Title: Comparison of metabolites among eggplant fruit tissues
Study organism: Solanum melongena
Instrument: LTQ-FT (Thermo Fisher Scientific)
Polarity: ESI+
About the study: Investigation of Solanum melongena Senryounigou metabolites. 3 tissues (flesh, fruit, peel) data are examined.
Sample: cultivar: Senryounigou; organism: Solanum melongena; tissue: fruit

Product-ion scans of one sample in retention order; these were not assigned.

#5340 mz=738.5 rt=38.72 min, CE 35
[{597.5, 999}; {598.5, 342}]

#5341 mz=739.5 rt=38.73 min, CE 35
[{597.5, 999}; {598.5, 436}; {599.6, 108}; {595.5, 45}]

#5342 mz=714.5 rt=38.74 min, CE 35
[{573.5, 999}; {696.4, 544}; {574.5, 346}; {534.4, 89}; {601.5, 55}]

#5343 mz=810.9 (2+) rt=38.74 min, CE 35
[{736.6, 999}; {680.1, 500}; {722.8, 223}; {1164.6, 215}; {737.6, 190}; {788.1, 185}; {666.1, 139}; {681.2, 118}; {1221.7, 109}; {1165.6, 102}; {793.2, 79}; {1065.5, 73}; {1222.6, 60}; {727.8, 54}; {994.5, 48}; {788.9, 46}; {1066.5, 44}]

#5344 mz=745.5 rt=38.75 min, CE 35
[{573.6, 999}; {726.8, 334}; {694.0, 148}; {335.4, 138}; {553.6, 107}; {657.0, 97}; {574.6, 96}; {393.2, 76}; {467.4, 75}; {732.8, 69}; {680.5, 67}; {728.9, 64}; {353.4, 60}; {727.7, 57}; {708.6, 54}; {571.8, 49}; {414.9, 48}; {709.7, 47}; {607.4, 46}; {293.1, 44}; {605.6, 40}]

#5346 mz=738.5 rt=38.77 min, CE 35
[{597.5, 999}; {598.6, 308}]

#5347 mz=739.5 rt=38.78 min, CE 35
[{597.5, 999}; {598.5, 395}; {599.5, 62}]

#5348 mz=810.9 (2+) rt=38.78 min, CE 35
[{736.6, 999}; {680.1, 641}; {722.7, 201}; {666.1, 192}; {1164.6, 189}; {788.1, 182}; {737.5, 168}; {1165.6, 143}; {1221.6, 105}; {680.9, 100}; {1065.5, 92}; {793.2, 90}; {738.1, 57}; {723.7, 54}; {1222.6, 53}; {727.7, 47}; {994.4, 45}; {667.1, 41}; {794.2, 41}; {995.5, 41}]

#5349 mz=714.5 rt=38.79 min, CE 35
[{573.5, 999}; {696.4, 551}; {574.6, 345}; {534.4, 75}; {601.4, 53}]

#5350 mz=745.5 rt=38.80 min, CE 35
[{573.6, 999}; {573.0, 862}; {727.3, 323}; {728.5, 289}; {602.7, 250}; {693.9, 195}; {553.3, 192}; {656.7, 189}; {335.5, 149}; {609.8, 130}; {732.7, 126}; {726.2, 117}; {691.3, 104}; {697.7, 100}; {449.2, 97}; {274.2, 95}; {317.4, 92}; {360.1, 91}; {709.5, 87}; {574.7, 86}; {729.5, 85}; {601.8, 83}; {731.9, 82}; {603.3, 80}; {406.7, 75}; {507.2, 67}; {247.2, 55}; {261.3, 53}; {607.4, 53}; {575.6, 49}; {353.3, 45}; {688.7, 42}; {686.0, 41}]

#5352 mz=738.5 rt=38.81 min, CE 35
[{597.5, 999}; {598.5, 333}]

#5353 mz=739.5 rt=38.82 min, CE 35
[{597.5, 999}; {598.4, 399}; {599.6, 71}]

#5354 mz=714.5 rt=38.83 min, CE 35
[{573.5, 999}; {696.4, 507}; {574.6, 360}; {534.4, 69}; {601.6, 61}]

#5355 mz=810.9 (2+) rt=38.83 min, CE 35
[{736.7, 999}; {680.1, 485}; {1164.5, 172}; {722.6, 162}; {666.1, 146}; {788.1, 137}; {1165.6, 120}; {737.7, 117}; {681.1, 106}; {1065.5, 86}; {1221.8, 79}; {727.8, 72}; {1222.7, 70}; {793.0, 56}; {1066.5, 52}; {794.1, 42}; {994.6, 42}; {667.1, 41}]

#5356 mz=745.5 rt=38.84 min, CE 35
[{573.6, 999}; {572.9, 304}; {727.3, 273}; {571.8, 165}; {656.5, 158}; {726.0, 110}; {393.4, 93}; {648.1, 75}; {630.6, 72}; {313.5, 66}; {601.4, 66}; {574.4, 65}; {695.6, 64}; {263.5, 57}; {411.4, 56}; {405.3, 54}; {415.3, 52}; {677.6, 50}; {453.0, 46}; {561.0, 43}; {466.9, 41}]

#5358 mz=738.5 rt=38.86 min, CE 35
[{597.5, 999}; {598.6, 299}]

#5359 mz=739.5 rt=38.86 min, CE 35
[{597.5, 999}; {598.5, 417}; {599.5, 71}]

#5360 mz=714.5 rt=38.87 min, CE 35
[{573.5, 999}; {696.3, 495}; {574.6, 377}; {534.4, 67}; {601.5, 48}]

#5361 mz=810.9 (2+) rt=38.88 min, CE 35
[{736.6, 999}; {680.1, 600}; {1164.6, 220}; {737.6, 172}; {788.1, 154}; {681.0, 147}; {1065.7, 106}; {722.5, 99}; {666.4, 94}; {793.6, 90}; {1221.6, 87}; {1165.6, 82}; {665.8, 77}; {723.3, 73}; {994.4, 67}; {792.8, 46}; {727.6, 45}; {1222.7, 42}]

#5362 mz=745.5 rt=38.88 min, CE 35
[{573.5, 999}; {572.3, 276}; {335.3, 238}; {726.6, 188}; {727.4, 121}; {725.7, 106}; {694.2, 91}; {313.2, 83}; {317.5, 76}; {602.5, 72}; {601.7, 72}; {608.3, 62}; {728.7, 59}; {574.6, 58}; {609.4, 50}; {311.3, 46}]

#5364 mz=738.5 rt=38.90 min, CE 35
[{597.5, 999}; {598.5, 333}]

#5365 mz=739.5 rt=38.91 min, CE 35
[{597.5, 999}; {598.5, 404}; {599.6, 76}]

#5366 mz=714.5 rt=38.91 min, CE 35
[{573.5, 999}; {696.4, 496}; {574.5, 328}; {534.5, 72}; {601.6, 59}]

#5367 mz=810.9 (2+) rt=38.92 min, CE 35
[{736.6, 999}; {680.1, 663}; {788.2, 180}; {737.7, 177}; {1164.6, 177}; {666.1, 171}; {722.6, 137}; {681.1, 132}; {1165.6, 104}; {1065.6, 99}; {793.2, 90}; {1222.6, 65}; {1221.6, 65}; {1066.6, 54}; {727.7, 49}; {667.0, 45}; {308.3, 44}]

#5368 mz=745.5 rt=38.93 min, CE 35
[{573.5, 999}; {572.6, 435}; {694.2, 297}; {727.4, 226}; {335.4, 171}; {726.4, 166}; {602.1, 118}; {393.3, 111}; {415.4, 90}; {317.4, 87}; {709.3, 87}; {607.5, 86}; {728.4, 86}; {605.3, 81}; {682.6, 67}; {468.5, 61}; {684.8, 49}; {634.7, 48}; {656.4, 47}; {604.3, 46}; {377.4, 45}; {603.7, 43}; {488.6, 42}]

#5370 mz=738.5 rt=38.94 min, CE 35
[{597.5, 999}; {598.5, 345}]

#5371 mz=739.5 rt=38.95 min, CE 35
[{597.4, 999}; {598.5, 383}; {599.5, 66}]

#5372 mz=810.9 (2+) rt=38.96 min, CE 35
[{736.7, 999}; {680.1, 740}; {788.0, 205}; {1164.6, 195}; {666.2, 182}; {722.6, 180}; {681.2, 128}; {737.5, 121}; {1165.5, 121}; {727.7, 95}; {793.2, 93}; {1065.5, 85}; {1221.7, 82}; {1222.6, 55}; {1066.5, 55}; {994.4, 54}; {723.6, 46}; {738.1, 44}; {794.1, 44}]

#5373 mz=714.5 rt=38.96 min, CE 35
[{573.5, 999}; {696.4, 423}; {574.6, 328}; {534.4, 85}; {601.6, 44}]

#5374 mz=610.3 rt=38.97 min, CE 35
[{397.3, 999}; {448.2, 971}; {449.2, 308}; {398.3, 263}; {577.3, 225}; {436.2, 142}; {195.2, 140}; {365.3, 136}; {368.3, 101}; {578.4, 85}; {236.2, 69}; {450.2, 62}; {399.3, 51}; {366.2, 44}]

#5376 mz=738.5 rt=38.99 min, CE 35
[{597.5, 999}; {598.5, 352}]

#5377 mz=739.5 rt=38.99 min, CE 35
[{597.5, 999}; {598.5, 426}; {599.5, 61}]

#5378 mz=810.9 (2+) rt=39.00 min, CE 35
[{736.6, 999}; {680.1, 716}; {666.0, 227}; {1164.6, 207}; {722.6, 182}; {788.1, 172}; {737.6, 157}; {1165.5, 129}; {1065.4, 100}; {680.9, 98}; {793.7, 89}; {1221.6, 87}; {1222.5, 73}; {727.7, 65}; {723.5, 62}; {1066.4, 59}; {667.0, 57}]

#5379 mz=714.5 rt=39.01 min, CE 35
[{573.5, 999}; {696.4, 450}; {574.6, 368}; {534.5, 44}; {601.6, 42}; {600.5, 41}]

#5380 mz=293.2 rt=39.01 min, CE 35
[{275.3, 999}; {276.3, 175}; {257.2, 64}]

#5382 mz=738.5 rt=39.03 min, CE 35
[{597.5, 999}; {598.6, 322}]

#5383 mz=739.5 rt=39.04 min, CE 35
[{597.5, 999}; {598.5, 370}; {599.6, 70}]

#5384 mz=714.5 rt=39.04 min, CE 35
[{573.4, 999}; {696.5, 421}; {574.6, 356}; {695.7, 57}; {534.5, 54}; {601.6, 40}]

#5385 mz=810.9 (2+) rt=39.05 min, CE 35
[{736.6, 999}; {680.1, 578}; {737.5, 197}; {666.1, 179}; {1164.6, 172}; {788.2, 163}; {1165.6, 138}; {681.1, 136}; {723.0, 85}; {722.4, 84}; {793.7, 83}; {1065.5, 80}; {1221.7, 72}; {789.2, 59}; {1222.6, 57}; {994.5, 50}; {1066.6, 45}; {728.1, 43}]

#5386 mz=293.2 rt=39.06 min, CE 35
[{275.2, 999}; {276.2, 187}; {257.3, 75}]
